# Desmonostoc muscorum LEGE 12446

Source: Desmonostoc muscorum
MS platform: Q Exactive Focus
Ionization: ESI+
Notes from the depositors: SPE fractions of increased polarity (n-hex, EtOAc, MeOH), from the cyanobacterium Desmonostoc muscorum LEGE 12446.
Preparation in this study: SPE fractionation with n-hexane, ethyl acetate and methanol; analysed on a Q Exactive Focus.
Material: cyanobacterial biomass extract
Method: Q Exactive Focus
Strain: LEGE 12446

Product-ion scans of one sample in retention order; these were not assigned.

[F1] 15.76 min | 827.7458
peak_list = [(81.071, 1), (90.978, 4), (91.965, 1), (91.972, 5), (92.077, 1), (92.083, 2), (95.086, 1), (195.002, 2), (543.473, 1), (571.508, 13), (571.597, 1), (572.512, 4), (654.567, 1), (759.641, 1), (760.654, 1), (800.286, 1), (827.746, 100)]

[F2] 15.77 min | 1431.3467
peak_list = [(158.914, 1), (158.928, 2), (159.025, 1), (159.039, 5), (159.136, 1), (159.150, 2), (1415.322, 1), (1416.317, 1), (1417.318, 1), (1431.347, 100)]

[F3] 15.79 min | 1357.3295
peak_list = [(150.815, 5), (150.912, 1), (150.926, 2), (1342.300, 1), (1357.328, 100)]

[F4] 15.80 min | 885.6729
peak_list = [(599.482, 1), (600.483, 1), (601.493, 1), (602.501, 1), (605.274, 1), (606.275, 2), (607.269, 1), (723.822, 1), (885.673, 100)]

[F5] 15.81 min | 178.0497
peak_list = [(57.936, 100), (59.050, 17), (59.931, 33), (65.040, 7), (74.938, 28), (75.946, 17), (76.934, 21), (77.942, 7), (88.022, 14), (91.055, 33), (92.949, 10), (94.944, 9), (104.965, 9), (114.969, 8), (116.984, 7), (117.993, 12), (135.014, 9), (136.021, 18)]

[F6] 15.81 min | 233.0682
peak_list = [(56.943, 6), (57.936, 29), (70.959, 7), (72.938, 7), (72.959, 17), (73.029, 19), (74.938, 16), (75.946, 9), (84.959, 18), (92.949, 8), (102.969, 100), (104.985, 25), (116.985, 13), (117.956, 18), (132.979, 38), (145.016, 9), (150.990, 18), (175.026, 6)]

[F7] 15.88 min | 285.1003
peak_list = [(60.939, 17), (77.942, 19), (91.941, 16), (92.949, 10), (93.936, 80), (94.944, 52), (104.965, 17), (106.980, 10), (111.947, 15), (116.985, 16), (118.980, 100), (134.975, 59), (135.984, 11), (136.991, 30), (140.949, 16), (152.985, 34), (161.027, 21), (177.022, 11)]

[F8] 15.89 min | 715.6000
peak_list = [(317.208, 4), (318.211, 2), (319.224, 90), (320.227, 13), (715.599, 100)]

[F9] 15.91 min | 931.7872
peak_list = [(299.198, 3), (301.214, 6), (302.215, 1), (317.209, 38), (318.212, 5), (319.221, 1), (583.486, 1), (584.490, 1), (651.551, 2), (652.547, 3), (653.563, 48), (654.566, 16), (863.718, 2), (931.787, 100)]

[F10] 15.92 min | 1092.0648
peak_list = [(279.229, 19), (557.527, 100), (558.531, 23)]

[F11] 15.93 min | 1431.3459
peak_list = [(158.914, 1), (158.928, 2), (159.025, 2), (159.039, 5), (159.136, 1), (159.150, 2), (1415.319, 1), (1416.318, 1), (1417.300, 1), (1431.346, 100)]

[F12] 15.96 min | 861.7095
peak_list = [(301.214, 3), (317.208, 11), (582.283, 3), (582.472, 2), (583.293, 10), (583.485, 100), (584.298, 3), (584.489, 33), (861.709, 40)]

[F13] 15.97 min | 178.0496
peak_list = [(57.936, 100), (59.050, 18), (59.931, 30), (65.040, 8), (74.938, 26), (75.946, 18), (76.934, 24), (88.022, 16), (91.055, 36), (92.949, 9), (94.944, 9), (102.969, 7), (104.965, 11), (114.969, 9), (117.993, 11), (118.980, 8), (135.014, 7), (136.022, 18)]

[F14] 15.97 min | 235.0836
peak_list = [(56.943, 11), (57.936, 28), (70.959, 15), (72.938, 13), (72.959, 14), (74.938, 53), (84.959, 18), (92.949, 16), (102.969, 100), (104.965, 26), (104.985, 31), (114.969, 18), (116.985, 27), (117.956, 15), (132.979, 60), (134.975, 11), (145.016, 11), (150.990, 25)]

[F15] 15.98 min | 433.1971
peak_list = [(57.071, 4), (62.983, 8), (71.086, 6), (85.102, 4), (90.977, 14), (149.023, 7), (365.210, 100), (366.213, 23)]

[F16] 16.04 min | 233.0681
peak_list = [(56.943, 5), (57.936, 27), (58.944, 6), (70.959, 7), (72.938, 7), (72.959, 14), (73.029, 20), (74.938, 15), (75.946, 9), (84.959, 19), (92.949, 6), (102.969, 100), (104.985, 26), (116.985, 10), (117.956, 17), (132.979, 42), (145.016, 11), (150.990, 15)]

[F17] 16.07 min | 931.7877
peak_list = [(299.198, 8), (301.214, 2), (317.209, 77), (318.212, 11), (653.563, 16), (654.566, 7), (931.787, 100)]

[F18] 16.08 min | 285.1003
peak_list = [(60.939, 16), (77.942, 18), (91.941, 15), (92.949, 10), (93.936, 78), (94.944, 53), (104.965, 16), (111.947, 15), (112.954, 11), (116.985, 15), (118.980, 100), (134.975, 56), (135.983, 11), (136.990, 30), (140.949, 16), (152.985, 33), (161.027, 21), (177.022, 11)]

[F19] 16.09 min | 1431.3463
peak_list = [(158.914, 1), (158.928, 2), (159.024, 1), (159.039, 5), (159.136, 1), (159.150, 2), (1415.312, 1), (1416.311, 1), (1431.346, 100)]

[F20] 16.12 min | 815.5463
peak_list = [(80.949, 4), (355.070, 4), (519.239, 22), (520.242, 6), (536.240, 13), (537.250, 100), (538.253, 27), (815.549, 11)]

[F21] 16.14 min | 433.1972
peak_list = [(57.071, 5), (62.983, 5), (71.086, 7), (85.102, 5), (90.977, 13), (149.023, 6), (365.210, 100), (366.213, 22)]

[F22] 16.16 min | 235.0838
peak_list = [(56.943, 14), (57.936, 33), (70.959, 14), (72.938, 14), (72.959, 14), (73.029, 9), (74.938, 48), (84.959, 18), (92.949, 16), (102.969, 100), (104.965, 28), (104.985, 27), (114.969, 18), (116.985, 29), (117.956, 13), (132.979, 62), (134.975, 13), (150.990, 21)]

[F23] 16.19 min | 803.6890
peak_list = [(226.951, 1), (353.306, 1), (445.344, 3), (463.354, 12), (464.358, 3), (631.567, 12), (632.570, 6), (785.678, 45), (786.680, 23), (803.689, 100)]

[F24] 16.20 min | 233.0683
peak_list = [(57.936, 28), (58.944, 7), (70.959, 7), (72.938, 7), (72.959, 14), (73.029, 17), (74.938, 18), (75.946, 10), (84.959, 19), (92.949, 6), (102.969, 100), (104.985, 26), (116.985, 10), (117.956, 15), (132.979, 44), (145.016, 10), (150.990, 15), (175.027, 5)]

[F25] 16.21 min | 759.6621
peak_list = [(120.987, 1), (161.143, 1), (255.194, 2), (335.293, 7), (445.347, 2), (446.282, 2), (446.351, 6), (447.360, 34), (448.362, 10), (499.788, 2), (591.985, 1), (679.846, 2), (699.455, 2), (708.973, 2), (741.649, 8), (742.656, 5), (759.653, 100)]

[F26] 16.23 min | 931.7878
peak_list = [(299.199, 3), (301.214, 4), (317.209, 32), (318.212, 4), (319.224, 2), (651.550, 2), (652.554, 1), (653.563, 40), (654.567, 14), (863.716, 1), (873.690, 1), (931.787, 100)]

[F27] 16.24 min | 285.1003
peak_list = [(60.939, 18), (77.942, 18), (91.941, 17), (92.949, 11), (93.936, 81), (94.944, 52), (104.965, 17), (111.947, 14), (112.954, 10), (116.985, 15), (118.980, 100), (134.975, 60), (135.983, 11), (136.991, 25), (140.949, 15), (152.985, 31), (161.027, 17), (177.022, 10)]

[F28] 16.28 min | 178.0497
peak_list = [(57.936, 100), (59.050, 16), (59.931, 32), (65.040, 9), (74.938, 26), (75.946, 17), (76.934, 24), (88.022, 15), (91.055, 35), (92.949, 8), (94.944, 8), (102.969, 8), (104.964, 11), (114.969, 7), (116.985, 8), (117.992, 12), (135.013, 9), (136.021, 18)]

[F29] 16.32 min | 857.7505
peak_list = [(90.977, 4), (107.086, 1), (161.870, 1), (217.254, 1), (305.243, 1), (333.240, 1), (334.243, 1), (343.287, 1), (573.516, 2), (575.423, 8), (576.425, 4), (589.403, 1), (723.856, 1), (788.596, 1), (857.760, 100)]

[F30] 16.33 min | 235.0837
peak_list = [(56.943, 12), (57.936, 29), (70.959, 15), (72.938, 17), (72.959, 14), (73.029, 10), (74.938, 53), (84.959, 20), (92.949, 20), (102.969, 100), (104.965, 29), (104.985, 30), (114.969, 22), (116.985, 27), (117.956, 13), (132.979, 66), (134.975, 11), (150.990, 21)]

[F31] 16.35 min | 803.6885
peak_list = [(445.343, 3), (463.354, 11), (464.360, 2), (631.566, 7), (632.569, 2), (785.678, 69), (786.681, 30), (803.688, 100)]

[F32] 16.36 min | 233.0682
peak_list = [(56.943, 6), (57.936, 31), (70.959, 7), (72.938, 9), (72.959, 16), (73.029, 19), (74.938, 17), (75.946, 11), (84.959, 19), (90.969, 6), (92.949, 5), (102.969, 100), (104.985, 26), (116.985, 13), (117.956, 16), (132.979, 45), (145.016, 9), (150.990, 16)]

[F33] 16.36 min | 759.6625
peak_list = [(90.977, 9), (228.794, 2), (255.194, 7), (335.291, 11), (336.291, 3), (365.211, 4), (447.360, 43), (448.364, 14), (463.354, 4), (464.363, 2), (691.604, 10), (692.605, 7), (699.453, 7), (700.457, 4), (723.883, 3), (741.652, 9), (742.660, 4), (759.659, 100)]

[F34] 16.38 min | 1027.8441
peak_list = [(114.093, 1), (114.196, 1), (114.205, 5), (114.317, 2), (1027.844, 100)]

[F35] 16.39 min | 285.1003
peak_list = [(60.939, 16), (77.942, 18), (91.941, 18), (92.949, 11), (93.936, 81), (94.944, 55), (104.965, 17), (111.947, 14), (116.966, 10), (116.985, 16), (118.980, 100), (134.975, 59), (135.984, 11), (136.991, 27), (140.949, 15), (152.985, 30), (161.027, 20), (177.022, 10)]

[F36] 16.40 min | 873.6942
peak_list = [(90.977, 1), (97.070, 1), (97.077, 5), (268.263, 1), (301.215, 1), (425.285, 1), (573.486, 2), (574.496, 1), (595.470, 11), (596.472, 3), (617.456, 3), (618.459, 1), (804.695, 1), (805.701, 1), (873.694, 100)]

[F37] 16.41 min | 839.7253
peak_list = [(64.942, 2), (90.976, 5), (583.485, 100), (584.488, 34), (839.724, 29)]

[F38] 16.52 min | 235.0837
peak_list = [(56.943, 13), (57.936, 30), (70.959, 16), (72.938, 18), (72.959, 13), (74.938, 55), (84.959, 19), (92.949, 18), (102.969, 100), (104.965, 28), (104.985, 28), (114.969, 18), (116.985, 27), (117.956, 14), (132.979, 64), (134.975, 13), (145.016, 12), (150.990, 24)]

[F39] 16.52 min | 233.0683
peak_list = [(56.943, 7), (57.936, 32), (58.944, 7), (70.959, 7), (72.938, 6), (72.959, 17), (73.029, 22), (74.938, 18), (75.946, 10), (84.959, 19), (92.949, 8), (102.969, 100), (104.985, 30), (116.985, 11), (117.956, 15), (132.979, 41), (145.016, 13), (150.990, 13)]

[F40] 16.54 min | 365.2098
peak_list = [(62.983, 23), (63.081, 7), (75.035, 7), (80.949, 24), (90.977, 100), (203.993, 7), (215.150, 7), (218.868, 10), (354.153, 8)]

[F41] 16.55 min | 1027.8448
peak_list = [(114.093, 1), (1027.845, 100)]

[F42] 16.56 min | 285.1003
peak_list = [(60.939, 17), (77.942, 20), (91.941, 16), (92.949, 11), (93.936, 79), (94.944, 53), (104.965, 17), (111.947, 14), (112.954, 10), (116.985, 17), (118.980, 100), (134.975, 59), (135.984, 10), (136.991, 26), (140.949, 15), (152.985, 33), (161.027, 18), (177.022, 10)]

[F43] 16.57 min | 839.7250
peak_list = [(64.943, 2), (583.485, 100), (584.488, 37), (839.721, 25)]

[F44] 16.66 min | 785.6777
peak_list = [(90.977, 2), (226.952, 2), (377.303, 2), (423.365, 1), (445.280, 2), (445.344, 55), (446.348, 15), (463.357, 3), (464.361, 1), (505.404, 6), (506.406, 2), (785.678, 100)]

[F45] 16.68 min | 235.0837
peak_list = [(56.943, 12), (57.936, 26), (70.959, 13), (72.938, 15), (72.959, 14), (74.938, 54), (75.946, 11), (84.959, 18), (92.949, 17), (102.969, 100), (104.965, 27), (104.985, 32), (114.969, 17), (116.985, 28), (117.956, 12), (132.979, 68), (134.975, 11), (150.990, 22)]

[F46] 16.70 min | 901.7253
peak_list = [(69.054, 1), (303.229, 1), (599.504, 2), (600.507, 1), (621.486, 10), (622.488, 3), (901.725, 100)]

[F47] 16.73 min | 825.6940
peak_list = [(80.949, 2), (90.977, 1), (195.003, 11), (320.258, 2), (543.441, 1), (545.449, 1), (547.471, 2), (549.487, 5), (550.492, 1), (569.452, 5), (570.462, 2), (571.470, 12), (572.472, 3), (597.487, 1), (631.564, 1), (723.740, 1), (785.679, 1), (825.693, 100)]

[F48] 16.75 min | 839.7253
peak_list = [(64.942, 2), (583.485, 100), (584.489, 37), (839.723, 51)]

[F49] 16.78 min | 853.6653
peak_list = [(90.977, 100), (445.343, 2), (583.484, 3), (597.489, 3), (653.564, 5), (785.679, 22), (786.681, 11)]

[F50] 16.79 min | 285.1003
peak_list = [(60.939, 19), (77.942, 18), (91.941, 16), (92.949, 11), (93.936, 82), (94.944, 57), (104.965, 17), (106.980, 10), (111.947, 13), (112.954, 11), (116.985, 16), (118.980, 100), (134.975, 64), (135.984, 10), (136.991, 24), (140.949, 15), (152.985, 33), (161.027, 16)]

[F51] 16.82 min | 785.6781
peak_list = [(363.327, 1), (377.304, 1), (445.344, 58), (446.346, 17), (463.355, 3), (505.401, 3), (723.857, 1), (785.678, 100)]

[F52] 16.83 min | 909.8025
peak_list = [(101.088, 6), (404.350, 1), (631.526, 2), (652.550, 3), (653.563, 66), (654.567, 25), (841.737, 2), (851.712, 1), (909.804, 100)]

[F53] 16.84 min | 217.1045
peak_list = [(51.941, 8), (55.055, 13), (57.936, 21), (59.931, 7), (67.936, 23), (74.938, 7), (80.949, 100), (96.938, 40), (102.969, 27), (104.965, 14), (114.949, 36), (114.969, 9), (116.972, 17), (116.985, 26), (118.968, 7), (132.959, 46), (132.979, 10), (175.006, 10)]

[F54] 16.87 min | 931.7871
peak_list = [(301.214, 4), (317.208, 17), (318.210, 2), (651.547, 4), (652.551, 7), (653.563, 61), (654.567, 18), (863.710, 4), (864.712, 2), (931.787, 100)]

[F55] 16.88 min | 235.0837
peak_list = [(56.943, 13), (57.936, 27), (70.959, 13), (72.938, 16), (72.959, 15), (74.938, 52), (75.946, 9), (84.959, 19), (92.949, 17), (102.969, 100), (104.965, 26), (104.985, 28), (114.969, 18), (116.985, 24), (117.956, 13), (132.979, 62), (134.975, 10), (150.990, 20)]

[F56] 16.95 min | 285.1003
peak_list = [(60.939, 17), (77.942, 19), (91.941, 16), (92.949, 11), (93.936, 81), (94.944, 53), (104.965, 17), (111.947, 16), (112.954, 11), (116.985, 16), (118.980, 100), (134.975, 60), (135.984, 10), (136.991, 27), (140.949, 16), (152.985, 33), (161.027, 20), (177.022, 11)]

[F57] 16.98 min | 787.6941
peak_list = [(79.914, 1), (90.965, 2), (101.944, 1), (278.925, 1), (363.323, 8), (447.360, 40), (448.363, 10), (574.487, 1), (579.968, 2), (590.522, 2), (769.679, 10), (770.689, 4), (787.693, 100)]

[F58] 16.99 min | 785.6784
peak_list = [(71.993, 1), (90.977, 2), (125.133, 1), (165.886, 1), (363.326, 1), (377.302, 5), (378.307, 2), (442.325, 1), (445.344, 46), (445.407, 2), (446.349, 9), (463.352, 2), (505.405, 3), (559.905, 1), (632.959, 1), (716.615, 1), (785.678, 100)]

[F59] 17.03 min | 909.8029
peak_list = [(80.948, 2), (101.088, 6), (404.351, 2), (653.563, 56), (654.567, 21), (840.718, 1), (851.705, 3), (852.721, 2), (909.803, 100)]

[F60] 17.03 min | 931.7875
peak_list = [(301.213, 4), (317.209, 5), (651.548, 4), (652.549, 6), (653.563, 61), (654.567, 22), (863.714, 1), (931.787, 100)]

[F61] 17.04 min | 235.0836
peak_list = [(56.943, 13), (57.936, 31), (70.959, 17), (72.938, 19), (72.959, 13), (74.938, 47), (75.946, 10), (84.959, 18), (92.949, 15), (102.969, 100), (104.965, 24), (104.985, 26), (114.969, 19), (116.985, 24), (117.956, 14), (132.979, 65), (134.975, 12), (150.990, 21)]

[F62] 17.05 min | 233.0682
peak_list = [(56.943, 5), (57.936, 30), (70.959, 8), (72.938, 8), (72.959, 15), (73.029, 20), (74.938, 16), (75.946, 10), (84.959, 19), (90.969, 5), (92.949, 5), (102.969, 100), (104.985, 24), (116.985, 13), (117.956, 15), (132.979, 41), (145.016, 11), (150.990, 13)]

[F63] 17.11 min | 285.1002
peak_list = [(60.939, 18), (77.942, 17), (91.941, 16), (93.936, 74), (94.944, 53), (104.965, 17), (106.980, 10), (111.947, 14), (112.954, 11), (116.985, 14), (118.980, 100), (134.975, 62), (135.983, 11), (136.991, 25), (140.949, 14), (152.985, 30), (161.027, 18), (177.022, 9)]

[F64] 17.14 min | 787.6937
peak_list = [(195.156, 1), (226.953, 4), (259.805, 1), (275.751, 2), (287.879, 1), (363.323, 10), (364.329, 3), (447.360, 39), (448.364, 11), (723.864, 2), (769.681, 10), (770.685, 4), (787.693, 100)]

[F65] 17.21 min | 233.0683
peak_list = [(56.943, 6), (57.936, 30), (58.944, 5), (70.959, 7), (72.938, 9), (72.959, 16), (73.029, 21), (74.938, 20), (75.946, 10), (84.959, 24), (102.969, 100), (104.985, 29), (114.969, 6), (116.985, 14), (117.956, 17), (132.979, 43), (145.015, 9), (150.990, 14)]

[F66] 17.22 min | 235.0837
peak_list = [(56.943, 13), (57.936, 29), (70.959, 15), (72.938, 20), (72.959, 13), (74.938, 49), (75.946, 11), (84.959, 19), (92.949, 19), (102.969, 100), (104.965, 29), (104.985, 29), (114.969, 18), (116.985, 25), (117.956, 13), (132.979, 59), (134.975, 11), (150.990, 21)]

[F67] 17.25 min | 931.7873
peak_list = [(301.214, 2), (317.208, 9), (318.211, 1), (651.547, 3), (652.549, 2), (653.563, 53), (654.567, 17), (931.788, 100)]

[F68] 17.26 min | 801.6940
peak_list = [(89.071, 1), (89.077, 5), (95.086, 1), (226.951, 1), (447.359, 1), (517.424, 1), (523.472, 7), (524.476, 2), (545.454, 15), (546.457, 5), (551.504, 4), (552.506, 1), (573.486, 8), (574.492, 2), (591.260, 2), (662.961, 1), (663.463, 1), (801.695, 100)]

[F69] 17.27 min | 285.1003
peak_list = [(60.939, 18), (77.942, 20), (91.941, 17), (92.949, 10), (93.936, 83), (94.944, 55), (104.965, 19), (111.947, 14), (112.954, 11), (116.966, 10), (116.985, 15), (118.980, 100), (134.975, 63), (135.984, 12), (136.990, 25), (140.949, 14), (152.985, 34), (161.027, 18)]

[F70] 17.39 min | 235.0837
peak_list = [(56.943, 12), (57.936, 33), (70.959, 18), (72.938, 21), (72.959, 13), (74.938, 55), (84.959, 22), (92.949, 20), (102.969, 100), (104.965, 31), (104.985, 32), (114.969, 17), (116.985, 27), (117.956, 15), (132.979, 65), (134.975, 11), (145.016, 11), (150.990, 22)]

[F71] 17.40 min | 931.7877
peak_list = [(301.214, 2), (317.209, 4), (651.548, 4), (652.552, 2), (653.563, 41), (654.567, 15), (931.787, 100)]

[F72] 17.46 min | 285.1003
peak_list = [(60.939, 17), (77.942, 18), (80.949, 10), (91.941, 16), (92.949, 10), (93.936, 78), (94.944, 54), (104.965, 17), (111.947, 15), (112.954, 10), (116.985, 16), (118.980, 100), (134.975, 61), (136.991, 26), (140.949, 14), (152.985, 30), (161.027, 18), (177.022, 10)]

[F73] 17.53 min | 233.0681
peak_list = [(56.943, 5), (57.936, 28), (70.959, 7), (72.938, 8), (72.959, 15), (73.029, 18), (74.938, 17), (75.946, 8), (84.959, 18), (92.949, 5), (102.969, 100), (104.985, 25), (116.985, 9), (117.956, 14), (132.979, 39), (145.016, 8), (150.990, 10), (175.026, 6)]

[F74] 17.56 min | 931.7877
peak_list = [(301.214, 1), (317.210, 1), (651.547, 2), (652.550, 1), (653.563, 23), (654.566, 8), (931.787, 100)]
